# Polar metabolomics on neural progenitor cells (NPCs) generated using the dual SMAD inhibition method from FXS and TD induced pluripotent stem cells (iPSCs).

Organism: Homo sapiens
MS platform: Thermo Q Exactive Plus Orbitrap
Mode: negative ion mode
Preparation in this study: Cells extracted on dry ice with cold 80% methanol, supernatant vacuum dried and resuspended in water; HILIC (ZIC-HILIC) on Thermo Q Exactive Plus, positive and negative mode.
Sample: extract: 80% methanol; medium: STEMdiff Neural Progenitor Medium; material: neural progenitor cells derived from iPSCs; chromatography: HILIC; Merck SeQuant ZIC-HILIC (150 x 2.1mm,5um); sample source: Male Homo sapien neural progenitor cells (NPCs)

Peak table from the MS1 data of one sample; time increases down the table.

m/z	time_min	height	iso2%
124.014	11.31	1.3e5	-
96.019	11.31	1.2e5	-
369.000	11.33	1.9e5	-
113.023	11.33	1.4e5	-
72.992	11.33	1.4e5	-
220.084	11.33	1.4e5	-
104.024	11.35	3.3e5	-
119.035	11.35	1.6e5	-
286.069	11.38	2.3e5	-
402.056	11.38	1.3e5	-
154.998	11.43	1.7e5	-
192.919	11.45	1.2e5	-
152.926	11.50	1.2e5	-
118.950	11.52	2.7e5	-
83.012	11.52	1.3e5	-
216.052	11.52	1.1e5	-
139.061	11.52	1.1e5	-
117.020	11.55	4.4e5	-
89.013	11.55	3.8e5	-
169.051	11.55	2.6e5	-
118.003	11.55	2.4e5	-
172.070	11.55	1.8e5	-
144.019	11.55	1.8e5	-
215.068	11.55	1.8e5	-
108.044	11.55	1.7e5	-
170.046	11.55	1.7e5	-
224.094	11.55	1.7e5	-
223.073	11.55	1.7e5	-
212.057	11.55	1.6e5	-
176.065	11.55	1.5e5	-
132.039	11.55	1.4e5	-
215.057	11.55	1.4e5	-
167.057	11.55	1.4e5	-
186.067	11.55	1.3e5	-
197.083	11.55	1.3e5	-
178.073	11.55	1.2e5	-
264.101	11.55	1.2e5	-
124.014	11.55	1.2e5	-
163.050	11.55	1.2e5	-
195.052	11.55	1.2e5	-
96.044	11.55	1.2e5	-
153.066	11.55	1.2e5	-
149.082	11.55	1.1e5	-
204.052	11.55	1.1e5	-
158.943	11.57	3.2e5	-
155.035	11.57	1.9e5	-
238.910	11.57	1.4e5	-
194.056	11.57	1.2e5	-
237.090	11.59	3.8e5	-
174.041	11.59	3.2e5	-
176.941	11.59	2.6e5	-
145.061	11.59	2.2e5	-
224.916	11.59	2.1e5	-
122.966	11.59	2.0e5	-
228.932	11.59	1.5e5	-
121.059	11.59	1.2e5	-
80.010	11.59	1.2e5	-
121.003	11.59	1.2e5	-
304.061	11.67	2.9e5	5
97.003	11.69	2.0e5	-
109.003	11.69	1.8e5	-
72.992	11.69	1.4e5	-
139.014	11.69	1.4e5	-
312.892	11.69	1.1e5	-
252.924	11.74	2.8e5	-
234.914	11.74	1.9e5	-
84.019	11.74	1.6e5	-
196.928	11.74	1.5e5	-
237.871	11.74	1.4e5	-
404.095	11.76	1.2e5	-
127.014	11.79	1.4e5	-
126.055	11.79	1.3e5	-
204.033	11.81	1.6e5	-
248.024	11.82	2.0e5	-
234.872	11.84	1.3e5	-
238.870	11.86	1.5e5	-
237.007	11.86	1.3e5	-
579.028	11.89	3.8e5	5
117.020	11.91	3.0e5	-
543.951	11.93	1.7e5	18
521.984	11.94	5.1e5	4
240.871	11.96	1.9e5	-
106.043	11.96	1.2e5	-
233.030	11.98	1.4e5	-
180.957	12.03	2.1e5	-
76.987	12.08	1.5e5	-
109.003	12.08	1.5e5	-
164.057	12.08	1.2e5	-
279.164	12.10	1.3e5	-
158.126	12.10	1.2e5	-
162.959	12.12	3.1e5	-
311.169	12.12	2.1e5	-
172.062	12.17	9.9e5	-
210.078	12.17	6.4e5	-
184.062	12.17	6.3e5	-
158.046	12.17	6.0e5	-
228.089	12.17	5.5e5	-
178.061	12.17	5.4e5	-
225.089	12.17	5.2e5	-
117.020	12.17	5.0e5	-
147.030	12.17	4.9e5	-
183.067	12.17	4.5e5	-
213.089	12.17	4.5e5	-
199.062	12.17	4.4e5	-
156.056	12.17	4.3e5	-
89.013	12.17	4.3e5	-
204.088	12.17	4.3e5	-
200.057	12.17	4.3e5	-
158.035	12.17	4.1e5	-
212.094	12.17	3.9e5	-
185.046	12.17	3.7e5	-
211.073	12.17	3.7e5	-
162.030	12.17	3.6e5	-
158.071	12.17	3.5e5	-
232.084	12.17	3.5e5	-
241.084	12.17	3.5e5	-
243.100	12.17	3.4e5	-
226.073	12.17	3.4e5	-
177.041	12.17	3.4e5	-
230.105	12.17	3.4e5	-
143.035	12.17	3.3e5	-
229.084	12.17	3.2e5	-
217.073	12.17	3.2e5	-
237.089	12.17	3.1e5	-
190.062	12.17	3.0e5	-
240.089	12.17	2.9e5	-
220.084	12.17	2.9e5	-
155.035	12.17	2.8e5	-
244.084	12.17	2.7e5	-
170.046	12.17	2.7e5	-
242.105	12.17	2.7e5	-
230.068	12.17	2.6e5	-
182.046	12.17	2.5e5	-
253.085	12.17	2.4e5	-
115.029	12.17	2.4e5	-
212.057	12.17	2.3e5	-
219.088	12.17	2.2e5	-
206.068	12.17	2.2e5	-
227.105	12.17	2.2e5	-
215.093	12.17	2.1e5	-
123.030	12.17	2.1e5	-
140.965	12.17	2.1e5	-
223.074	12.17	2.0e5	-
201.089	12.17	2.0e5	-
217.084	12.17	1.9e5	-
164.057	12.17	1.9e5	-
164.065	12.17	1.8e5	-
187.073	12.17	1.8e5	-
139.014	12.17	1.7e5	-
218.104	12.17	1.7e5	-
231.089	12.17	1.7e5	-
257.116	12.17	1.6e5	-
136.014	12.17	1.6e5	-
282.112	12.17	1.6e5	-
269.116	12.17	1.5e5	-
180.041	12.17	1.5e5	-
160.070	12.17	1.5e5	-
167.045	12.17	1.5e5	-
123.038	12.17	1.5e5	-
239.069	12.17	1.5e5	-
256.084	12.17	1.5e5	-
268.096	12.17	1.5e5	-
137.054	12.17	1.5e5	-
222.078	12.17	1.5e5	-
156.942	12.17	1.5e5	-
285.111	12.17	1.4e5	-
186.041	12.17	1.4e5	-
197.083	12.17	1.4e5	-
93.044	12.17	1.4e5	-
158.054	12.17	1.4e5	-
296.127	12.17	1.4e5	-
163.050	12.17	1.3e5	-
199.097	12.17	1.3e5	-
209.067	12.17	1.3e5	-
260.116	12.17	1.3e5	-
108.032	12.17	1.3e5	-
121.059	12.17	1.3e5	-
278.116	12.17	1.3e5	-
264.101	12.17	1.3e5	-
197.057	12.17	1.3e5	-
192.088	12.17	1.3e5	-
176.065	12.17	1.3e5	-
112.003	12.17	1.2e5	-
149.071	12.17	1.2e5	-
122.043	12.17	1.2e5	-
154.025	12.17	1.2e5	-
254.105	12.17	1.2e5	-
238.073	12.17	1.2e5	-
281.116	12.17	1.2e5	-
257.080	12.17	1.2e5	-
192.041	12.17	1.2e5	-
152.082	12.17	1.2e5	-
256.095	12.17	1.2e5	-
187.098	12.17	1.2e5	-
96.044	12.17	1.2e5	-
265.148	12.22	2.6e5	-
325.185	12.24	2.8e5	-
169.097	12.27	1.7e5	-
154.946	12.32	5.2e5	-
117.020	12.32	3.5e5	-
